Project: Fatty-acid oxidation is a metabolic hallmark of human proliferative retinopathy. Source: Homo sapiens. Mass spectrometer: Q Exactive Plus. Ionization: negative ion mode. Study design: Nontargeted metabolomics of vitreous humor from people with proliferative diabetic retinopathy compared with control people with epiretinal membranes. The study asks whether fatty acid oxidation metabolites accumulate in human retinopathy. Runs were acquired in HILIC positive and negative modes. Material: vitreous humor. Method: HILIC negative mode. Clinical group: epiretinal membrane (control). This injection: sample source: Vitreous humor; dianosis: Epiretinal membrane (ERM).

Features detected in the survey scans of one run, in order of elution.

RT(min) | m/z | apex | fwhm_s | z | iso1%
8.44 | 306.077 | 1.8e5 | 5 | - | -
8.45 | 306.066 | 5.8e5 | 6 | - | -
8.45 | 316.060 | 5.4e5 | 6 | 2 | 29
8.46 | 89.024 | 1.5e6 | 2 | - | -
8.46 | 116.929 | 4.4e5 | 22 | - | -
8.46 | 96.977 | 3.3e5 | 70 | - | -
8.46 | 272.089 | 3.1e5 | 8 | - | -
8.47 | 121.030 | 6.9e5 | 2 | - | -
8.47 | 136.991 | 3.6e5 | 5 | - | -
8.47 | 213.075 | 2.1e5 | 9 | - | -
8.47 | 327.063 | 1.6e5 | 5 | - | -
8.48 | 175.036 | 2.1e5 | 8 | - | -
8.50 | 89.024 | 1.6e6 | 3 | - | -
8.52 | 96.970 | 8.6e5 | 1 | - | -
8.52 | 136.991 | 3.6e5 | 15 | - | -
8.52 | 175.036 | 2.0e5 | 8 | - | -
8.54 | 78.959 | 1.4e6 | 1 | - | -
8.55 | 89.024 | 1.5e6 | 1 | - | -
8.55 | 99.009 | 1.6e5 | 47 | - | -
8.56 | 116.929 | 5.1e5 | 3 | - | -
8.59 | 191.020 | 1.6e5 | 6 | - | -
8.59 | 116.929 | 5.4e5 | 2 | - | -
8.59 | 172.951 | 3.0e5 | 5 | - | -
8.59 | 291.031 | 1.9e5 | 6 | - | -
8.59 | 89.024 | 1.5e6 | 2 | - | -
8.59 | 108.996 | 8.7e5 | 6 | - | -
8.59 | 135.030 | 3.6e5 | 40 | - | -
8.59 | 216.929 | 2.0e5 | 5 | - | -
8.60 | 95.980 | 5.3e5 | 14 | - | -
8.60 | 194.947 | 4.1e5 | 4 | - | -
8.60 | 88.988 | 3.8e5 | 6 | - | -
8.60 | 175.946 | 2.5e5 | 5 | - | -
8.60 | 213.075 | 2.2e5 | 6 | - | -
8.60 | 121.030 | 5.7e5 | 4 | - | -
8.60 | 234.914 | 3.8e5 | 4 | - | -
8.60 | 145.014 | 3.5e5 | 11 | - | -
8.60 | 291.021 | 2.8e5 | 9 | - | -
8.60 | 133.014 | 2.3e5 | 43 | - | -
8.61 | 178.973 | 5.6e5 | 7 | - | -
8.61 | 252.924 | 4.3e5 | 4 | - | -
8.61 | 176.936 | 3.7e5 | 3 | - | -
8.61 | 77.970 | 1.5e5 | 20 | - | -
8.61 | 176.944 | 1.5e5 | 6 | - | -
8.62 | 142.999 | 1.8e5 | 8 | - | -
8.62 | 129.019 | 1.8e5 | 21 | - | -
8.63 | 108.996 | 8.5e5 | 4 | - | -
8.65 | 142.999 | 1.6e5 | 14 | - | -
8.65 | 105.019 | 1.3e6 | 31 | - | -
8.65 | 172.950 | 3.7e5 | 10 | - | -
8.65 | 175.036 | 1.9e5 | 13 | - | -
8.65 | 175.037 | 1.8e5 | 3 | - | -
8.68 | 116.929 | 5.7e5 | 5 | - | -
8.68 | 142.020 | 3.8e5 | 18 | - | -
8.69 | 108.996 | 8.7e5 | 15 | - | -
8.70 | 89.024 | 1.4e6 | 3 | - | -
8.70 | 155.947 | 8.0e5 | 11 | - | -
8.70 | 132.996 | 2.6e5 | 123 | - | -
8.70 | 78.959 | 9.4e5 | 4 | - | -
8.73 | 213.707 | 1.5e5 | 2 | - | -
8.73 | 155.947 | 7.9e5 | 3 | - | -
8.74 | 89.024 | 1.5e6 | 3 | - | -
8.74 | 116.929 | 6.4e5 | 3 | - | -
8.74 | 136.991 | 3.4e5 | 3 | - | -
8.75 | 121.030 | 5.0e5 | 3 | - | -
8.75 | 175.036 | 2.0e5 | 7 | - | -
8.76 | 119.017 | 5.8e5 | 74 | - | -
8.76 | 116.929 | 6.7e5 | 2 | - | -
8.77 | 155.947 | 8.4e5 | 3 | - | -
8.77 | 95.980 | 5.4e5 | 2 | - | -
8.77 | 175.036 | 2.1e5 | 8 | - | -
8.77 | 172.951 | 3.8e5 | 14 | - | -
8.77 | 135.030 | 2.7e5 | 10 | - | -
8.77 | 173.961 | 1.8e5 | 21 | - | -
8.81 | 116.929 | 6.2e5 | 2 | - | -
8.82 | 213.075 | 2.1e5 | 7 | - | -
8.82 | 136.991 | 3.3e5 | 5 | - | -
8.83 | 89.024 | 1.5e6 | 3 | - | -
8.84 | 156.944 | 5.4e5 | 91 | - | -
8.84 | 71.014 | 1.8e5 | 29 | - | -
8.85 | 116.929 | 6.5e5 | 1 | - | -
8.85 | 175.036 | 2.1e5 | 4 | - | -
8.87 | 89.024 | 1.4e6 | 1 | - | -
8.87 | 116.929 | 7.8e5 | 2 | - | -
8.87 | 95.980 | 5.1e5 | 3 | - | -
8.88 | 121.030 | 4.4e5 | 69 | - | -
8.88 | 313.042 | 2.7e5 | 55 | - | -
8.90 | 172.950 | 4.0e5 | 8 | - | -
8.90 | 175.036 | 2.1e5 | 10 | - | -
8.91 | 116.929 | 8.3e5 | 2 | - | -
8.92 | 175.036 | 1.7e5 | 10 | - | -
8.92 | 155.947 | 8.1e5 | 3 | - | -
8.94 | 95.980 | 5.5e5 | 2 | - | -
8.95 | 155.947 | 7.7e5 | 2 | - | -
8.96 | 89.024 | 1.5e6 | 6 | - | -
8.96 | 108.996 | 6.8e5 | 2 | - | -
8.96 | 156.001 | 2.1e5 | 63 | - | -
8.97 | 105.019 | 1.1e6 | 6 | - | -
8.97 | 155.947 | 7.3e5 | 1 | - | -
8.97 | 142.020 | 3.6e5 | 18 | - | -
8.97 | 133.014 | 1.8e5 | 16 | - | -
8.99 | 95.980 | 5.4e5 | 3 | - | -
9.01 | 116.929 | 1.5e6 | 3 | - | -
9.01 | 155.947 | 7.9e5 | 3 | - | -
9.01 | 95.980 | 4.8e5 | 2 | - | -
9.01 | 172.951 | 3.7e5 | 10 | - | -
9.01 | 214.079 | 1.5e5 | 12 | - | -
9.01 | 127.001 | 3.8e5 | 67 | - | -
9.04 | 117.929 | 2.5e5 | 13 | - | -
9.04 | 89.024 | 1.4e6 | 2 | - | -
9.05 | 213.075 | 1.9e5 | 19 | - | -
9.07 | 108.996 | 7.0e5 | 2 | - | -
9.07 | 272.883 | 5.2e5 | 13 | - | -
9.07 | 195.906 | 4.1e5 | 12 | - | -
9.08 | 89.024 | 1.5e6 | 2 | - | -
9.08 | 138.020 | 1.7e5 | 15 | - | -
9.09 | 105.019 | 1.0e6 | 2 | - | -
9.09 | 175.036 | 1.8e5 | 6 | - | -
9.09 | 95.980 | 5.3e5 | 14 | - | -
9.11 | 108.996 | 7.3e5 | 8 | - | -
9.11 | 418.105 | 5.2e5 | 13 | 1 | 25
9.11 | 192.911 | 1.6e5 | 12 | - | -
9.12 | 116.929 | 1.7e6 | 4 | - | -
9.12 | 136.991 | 4.0e5 | 18 | - | -
9.13 | 89.024 | 1.5e6 | 3 | - | -
9.13 | 155.947 | 8.3e5 | 13 | - | -
9.13 | 175.035 | 1.8e5 | 16 | - | -
9.15 | 172.952 | 3.9e5 | 5 | - | -
9.15 | 172.950 | 4.1e5 | 9 | - | -
9.16 | 89.024 | 1.4e6 | 1 | - | -
9.16 | 105.019 | 1.0e6 | 5 | - | -
9.18 | 116.929 | 1.3e6 | 3 | - | -
9.18 | 258.390 | 1.5e5 | 2 | - | -
9.21 | 156.944 | 6.0e5 | 29 | - | -
9.23 | 105.019 | 9.3e5 | 3 | - | -
9.27 | 89.024 | 1.4e6 | 2 | - | -
9.30 | 89.024 | 1.3e6 | 1 | - | -
9.31 | 116.929 | 8.6e5 | 1 | - | -
9.31 | 142.020 | 3.7e5 | 6 | - | -
9.31 | 172.950 | 4.1e5 | 8 | - | -
9.32 | 213.075 | 2.0e5 | 20 | - | -
9.33 | 116.929 | 7.8e5 | 1 | - | -
9.33 | 212.067 | 2.7e5 | 28 | - | -
9.34 | 89.024 | 1.4e6 | 3 | - | -
9.34 | 95.980 | 5.3e5 | 6 | - | -
9.35 | 155.947 | 9.0e5 | 9 | - | -
9.35 | 175.036 | 2.0e5 | 10 | - | -
9.37 | 116.929 | 7.3e5 | 3 | - | -
9.37 | 105.019 | 8.8e5 | 5 | - | -
9.38 | 175.037 | 1.8e5 | 3 | - | -
9.39 | 172.951 | 4.3e5 | 4 | - | -
9.40 | 89.024 | 1.4e6 | 1 | - | -
9.41 | 173.961 | 1.8e5 | 11 | - | -
9.41 | 172.950 | 4.1e5 | 6 | - | -
9.42 | 155.947 | 8.1e5 | 2 | - | -
9.42 | 89.024 | 1.4e6 | 8 | - | -
9.42 | 116.929 | 6.7e5 | 2 | - | -
9.43 | 142.020 | 3.0e5 | 6 | - | -
9.44 | 175.036 | 1.7e5 | 6 | - | -
9.44 | 95.980 | 5.3e5 | 7 | - | -
9.45 | 155.947 | 8.8e5 | 7 | - | -
9.46 | 136.991 | 3.5e5 | 2 | - | -
9.47 | 116.929 | 7.0e5 | 4 | - | -
9.47 | 133.014 | 1.8e5 | 30 | - | -
9.49 | 142.020 | 2.7e5 | 2 | - | -
9.50 | 105.019 | 8.0e5 | 2 | - | -
9.50 | 136.991 | 3.8e5 | 6 | - | -
9.54 | 172.950 | 4.1e5 | 12 | - | -
9.54 | 138.020 | 1.8e5 | 58 | - | -
9.56 | 116.929 | 5.7e5 | 6 | - | -
9.57 | 105.019 | 8.8e5 | 3 | - | -
9.57 | 142.020 | 2.7e5 | 2 | - | -
9.58 | 173.961 | 1.9e5 | 18 | 1 | 14
9.61 | 108.996 | 5.6e5 | 8 | - | -
9.62 | 116.929 | 5.7e5 | 1 | - | -
9.63 | 175.025 | 3.2e5 | 6 | - | -
9.63 | 142.020 | 2.8e5 | 3 | - | -
9.63 | 401.078 | 1.9e6 | 13 | 1 | 28
9.63 | 89.024 | 1.4e6 | 4 | - | -
9.63 | 155.947 | 9.0e5 | 5 | - | -
9.63 | 95.980 | 6.0e5 | 11 | - | -
9.64 | 105.019 | 8.2e5 | 7 | - | -
9.64 | 116.929 | 5.5e5 | 2 | - | -
9.64 | 213.075 | 1.8e5 | 1 | - | -
9.65 | 155.947 | 9.0e5 | 2 | - | -
9.67 | 176.043 | 1.1e6 | 48 | - | -
9.68 | 142.020 | 2.7e5 | 6 | - | -
9.68 | 214.082 | 1.7e5 | 21 | - | -
9.68 | 155.947 | 8.5e5 | 2 | - | -
9.68 | 131.035 | 1.8e5 | 9 | - | -
9.69 | 111.009 | 4.3e5 | 1 | - | -
9.69 | 172.951 | 3.9e5 | 4 | - | -
9.70 | 105.019 | 8.5e5 | 2 | - | -
9.70 | 205.036 | 2.5e5 | 10 | - | -
9.70 | 213.075 | 1.7e5 | 3 | - | -
9.71 | 111.009 | 1.2e6 | 1 | - | -
9.72 | 136.991 | 4.0e5 | 10 | - | -
9.72 | 187.046 | 1.7e5 | 1 | 2 | 30
9.72 | 212.067 | 2.2e5 | 4 | - | -
9.74 | 89.024 | 1.3e6 | 2 | - | -
9.74 | 87.009 | 4.8e5 | 2 | - | -
9.75 | 133.014 | 1.5e5 | 28 | - | -
9.75 | 108.996 | 5.6e5 | 3 | - | -
9.75 | 142.020 | 3.1e5 | 10 | - | -
9.76 | 193.024 | 6.7e5 | 6 | 1 | 11
9.76 | 174.013 | 2.0e5 | 8 | - | -
9.77 | 89.024 | 1.3e6 | 4 | - | -
9.77 | 136.991 | 4.1e5 | 6 | - | -
9.77 | 87.009 | 7.9e5 | 3 | - | -
9.77 | 129.019 | 7.1e5 | 6 | - | -
9.77 | 147.030 | 2.2e5 | 7 | - | -
9.78 | 108.996 | 5.6e5 | 10 | - | -
9.78 | 85.029 | 3.4e5 | 6 | - | -
9.78 | 212.064 | 3.2e5 | 7 | - | -
9.79 | 411.087 | 1.5e5 | 2 | - | -
9.80 | 105.019 | 8.0e5 | 16 | - | -
9.81 | 155.947 | 9.1e5 | 10 | - | -
9.81 | 95.980 | 6.1e5 | 4 | - | -
9.81 | 212.065 | 3.0e5 | 7 | - | -
9.81 | 175.035 | 1.5e5 | 4 | - | -
9.83 | 236.992 | 1.8e5 | 77 | - | -
9.84 | 111.009 | 1.8e6 | 2 | - | -
9.84 | 136.991 | 4.4e5 | 3 | - | -
9.85 | 95.980 | 5.2e5 | 3 | - | -
9.85 | 202.988 | 1.8e5 | 167 | - | -
9.87 | 241.051 | 1.5e5 | 9 | - | -
9.88 | 89.024 | 1.3e6 | 2 | - | -
9.91 | 89.024 | 1.3e6 | 2 | - | -
9.91 | 115.004 | 3.0e5 | 45 | - | -
9.92 | 155.947 | 8.5e5 | 2 | - | -
9.93 | 95.980 | 5.6e5 | 3 | - | -
9.93 | 85.029 | 7.7e5 | 2 | - | -
9.93 | 142.020 | 2.7e5 | 3 | - | -
9.94 | 89.024 | 1.4e6 | 2 | - | -
9.95 | 155.947 | 8.3e5 | 2 | - | -
9.95 | 173.961 | 2.1e5 | 13 | - | -
9.95 | 95.980 | 5.1e5 | 2 | - | -
9.96 | 172.952 | 3.9e5 | 2 | - | -
9.96 | 111.009 | 7.2e5 | 2 | - | -
9.98 | 212.067 | 2.7e5 | 5 | - | -
9.98 | 175.037 | 1.7e5 | 3 | - | -
9.99 | 155.947 | 8.2e5 | 2 | - | -
10.00 | 105.019 | 7.3e5 | 5 | - | -
10.00 | 95.980 | 5.5e5 | 7 | - | -
10.00 | 108.996 | 4.5e5 | 7 | - | -
10.00 | 111.009 | 1.4e6 | 3 | 1 | 7
10.01 | 155.947 | 8.9e5 | 1 | - | -
10.03 | 212.065 | 2.5e5 | 39 | - | -
10.03 | 89.024 | 1.3e6 | 1 | - | -
10.04 | 142.020 | 2.6e5 | 48 | - | -
10.04 | 77.970 | 1.5e5 | 28 | - | -
10.06 | 155.947 | 9.7e5 | 3 | - | -
10.06 | 115.040 | 1.7e5 | 20 | - | -
10.07 | 105.019 | 7.4e5 | 3 | - | -
10.07 | 116.929 | 4.8e5 | 8 | - | -
10.07 | 108.996 | 3.9e5 | 20 | - | -
10.09 | 76.970 | 1.8e6 | 2 | - | -
10.09 | 155.947 | 9.6e5 | 8 | - | -
10.09 | 156.944 | 6.4e5 | 40 | - | -
10.09 | 172.950 | 5.6e5 | 5 | - | -
10.09 | 175.036 | 1.7e5 | 6 | - | -
10.10 | 273.388 | 1.7e5 | 2 | 3 | 32
10.13 | 89.024 | 1.4e6 | 3 | - | -
10.13 | 172.951 | 4.5e5 | 5 | - | -
10.13 | 138.020 | 1.5e5 | 61 | - | -
10.13 | 76.970 | 1.8e6 | 2 | - | -
10.14 | 76.970 | 1.4e6 | 2 | - | -
10.16 | 89.024 | 1.6e6 | 2 | - | -
10.17 | 116.072 | 1.5e5 | 60 | - | -
10.18 | 172.951 | 4.5e5 | 7 | - | -
10.19 | 89.024 | 1.8e6 | 4 | - | -
10.20 | 133.014 | 1.5e5 | 4 | - | -
10.22 | 155.947 | 9.0e5 | 3 | - | -
10.22 | 105.019 | 6.7e5 | 8 | - | -
10.22 | 121.030 | 3.6e5 | 82 | - | -
10.22 | 115.040 | 2.0e5 | 28 | - | -
10.22 | 135.030 | 2.0e5 | 38 | - | -
10.22 | 136.991 | 4.5e5 | 12 | - | -
10.22 | 266.046 | 2.7e5 | 10 | - | -
10.24 | 343.060 | 1.7e5 | 6 | - | -
10.26 | 155.947 | 8.5e5 | 1 | - | -
10.27 | 172.950 | 4.7e5 | 6 | - | -
10.27 | 76.970 | 1.6e6 | 2 | - | -
10.27 | 89.024 | 1.5e6 | 2 | - | -
10.29 | 155.947 | 9.5e5 | 3 | - | -
10.30 | 116.929 | 4.9e5 | 19 | - | -
10.30 | 172.951 | 4.7e5 | 7 | - | -
10.31 | 156.944 | 5.8e5 | 11 | - | -
10.31 | 89.024 | 1.5e6 | 2 | - | -
10.32 | 133.014 | 1.6e5 | 53 | - | -
10.32 | 76.970 | 1.7e6 | 5 | - | -
10.33 | 89.024 | 1.4e6 | 1 | - | -
10.33 | 155.947 | 8.8e5 | 1 | - | -
10.35 | 184.715 | 1.5e5 | 8 | - | -
10.36 | 273.387 | 1.6e5 | 4 | 3 | 30
10.37 | 76.970 | 1.7e6 | 1 | - | -
10.37 | 89.024 | 1.4e6 | 2 | - | -
10.37 | 155.947 | 8.6e5 | 2 | - | -
10.37 | 95.980 | 4.8e5 | 15 | - | -
10.38 | 156.001 | 2.5e5 | 88 | - | -
10.38 | 172.950 | 4.6e5 | 4 | - | -
10.39 | 89.024 | 1.5e6 | 2 | - | -
10.40 | 136.991 | 4.0e5 | 3 | - | -
10.43 | 89.024 | 1.5e6 | 1 | - | -
10.43 | 136.991 | 3.7e5 | 1 | - | -
10.43 | 388.089 | 1.5e5 | 1 | - | -
10.43 | 155.947 | 8.8e5 | 9 | - | -
10.43 | 156.944 | 6.4e5 | 1 | - | -
10.43 | 172.952 | 4.6e5 | 4 | - | -
10.44 | 172.967 | 4.3e5 | 1 | - | -
10.46 | 176.043 | 8.3e5 | 9 | - | -
10.47 | 89.024 | 1.6e6 | 2 | - | -
10.49 | 120.022 | 2.0e5 | 19 | - | -
10.49 | 283.264 | 1.8e5 | 6 | - | -
10.51 | 89.024 | 1.6e6 | 2 | - | -
10.53 | 172.950 | 4.9e5 | 14 | - | -
10.54 | 76.970 | 1.6e6 | 3 | - | -
10.54 | 89.024 | 1.4e6 | 2 | - | -
10.54 | 136.991 | 4.1e5 | 11 | - | -
10.55 | 89.024 | 1.6e6 | 1 | - | -
10.55 | 229.039 | 1.7e5 | 10 | - | -
10.57 | 89.024 | 1.4e6 | 2 | - | -
10.57 | 212.085 | 2.2e5 | 11 | - | -
10.59 | 76.970 | 1.5e6 | 2 | - | -
10.60 | 172.950 | 5.4e5 | 6 | - | -
10.60 | 76.970 | 1.7e6 | 2 | - | -
10.60 | 95.980 | 4.8e5 | 7 | - | -
10.60 | 115.004 | 2.4e5 | 5 | - | -
10.60 | 212.065 | 1.9e5 | 22 | - | -
10.61 | 156.944 | 5.7e5 | 6 | - | -
10.61 | 116.929 | 4.4e5 | 15 | - | -
10.61 | 173.961 | 2.5e5 | 22 | - | -
10.63 | 89.024 | 1.3e6 | 2 | - | -
10.63 | 95.980 | 4.4e5 | 1 | - | -
10.65 | 76.970 | 1.4e6 | 1 | - | -
10.66 | 155.947 | 9.3e5 | 6 | - | -
10.66 | 95.980 | 4.5e5 | 4 | - | -
10.67 | 127.001 | 2.3e5 | 52 | - | -
10.68 | 172.952 | 3.5e5 | 2 | - | -
10.68 | 172.950 | 5.2e5 | 7 | - | -
10.69 | 328.047 | 7.3e5 | 7 | - | -
10.69 | 212.085 | 1.5e5 | 5 | - | -
10.71 | 89.024 | 1.3e6 | 4 | - | -
10.71 | 155.947 | 9.3e5 | 4 | - | -
10.72 | 95.980 | 4.6e5 | 2 | - | -
10.72 | 136.991 | 4.2e5 | 14 | - | -
10.74 | 212.085 | 1.9e5 | 8 | - | -
10.76 | 76.970 | 1.7e6 | 3 | - | -
10.76 | 89.024 | 1.3e6 | 3 | - | -
10.76 | 115.004 | 2.6e5 | 42 | - | -
10.76 | 172.970 | 1.9e5 | 4 | - | -
10.77 | 155.947 | 9.2e5 | 7 | - | -
10.77 | 142.020 | 1.9e5 | 18 | - | -
10.77 | 95.980 | 4.2e5 | 1 | - | -
10.77 | 212.085 | 1.7e5 | 9 | - | -
10.80 | 156.944 | 6.5e5 | 9 | - | -
10.80 | 95.980 | 4.9e5 | 2 | - | -
10.80 | 172.951 | 4.5e5 | 8 | - | -
10.80 | 89.024 | 1.3e6 | 3 | - | -
10.81 | 76.970 | 1.7e6 | 2 | - | -
10.82 | 172.952 | 3.6e5 | 4 | - | -
10.84 | 95.980 | 4.6e5 | 5 | - | -
10.88 | 89.024 | 1.3e6 | 3 | - | -
10.88 | 155.947 | 8.6e5 | 2 | 1 | 16
10.88 | 176.043 | 7.0e5 | 13 | - | -
10.88 | 172.951 | 4.8e5 | 3 | - | -
10.89 | 76.970 | 1.6e6 | 6 | - | -
10.89 | 328.047 | 5.5e5 | 6 | 1 | 20
10.90 | 89.024 | 1.3e6 | 5 | - | -
10.90 | 212.085 | 1.8e5 | 14 | - | -
10.92 | 172.951 | 4.4e5 | 4 | - | -
10.94 | 136.991 | 3.7e5 | 4 | - | -
10.95 | 76.970 | 1.7e6 | 2 | - | -
10.95 | 172.951 | 4.5e5 | 5 | - | -
10.95 | 212.065 | 2.0e5 | 49 | - | -
10.96 | 136.991 | 3.9e5 | 7 | - | -
10.98 | 156.944 | 6.0e5 | 13 | - | -
10.98 | 89.024 | 1.2e6 | 1 | - | -
10.98 | 95.980 | 4.9e5 | 9 | - | -
10.99 | 155.947 | 9.2e5 | 9 | - | -
10.99 | 172.950 | 4.9e5 | 4 | - | -
11.00 | 76.970 | 1.7e6 | 3 | - | -
11.00 | 212.086 | 1.8e5 | 9 | - | -
11.04 | 76.970 | 1.5e6 | 2 | - | -
11.06 | 76.970 | 1.8e6 | 3 | - | -
11.06 | 155.947 | 9.1e5 | 3 | - | -
11.06 | 95.980 | 5.0e5 | 3 | - | -
11.07 | 89.024 | 1.1e6 | 2 | - | -
11.09 | 136.991 | 4.0e5 | 4 | - | -
11.09 | 89.024 | 1.3e6 | 3 | - | -
11.09 | 155.947 | 1.0e6 | 4 | - | -
11.10 | 172.950 | 4.7e5 | 8 | - | -
11.16 | 89.024 | 1.2e6 | 2 | - | -
11.16 | 176.043 | 6.5e5 | 6 | - | -
11.16 | 155.947 | 9.6e5 | 1 | - | -
11.16 | 95.980 | 5.2e5 | 5 | - | -
11.16 | 172.950 | 4.9e5 | 17 | - | -
11.16 | 116.929 | 4.6e5 | 21 | - | -
11.16 | 250.361 | 1.8e5 | 3 | - | -
11.19 | 89.024 | 1.2e6 | 2 | - | -
11.19 | 155.947 | 8.5e5 | 4 | - | -
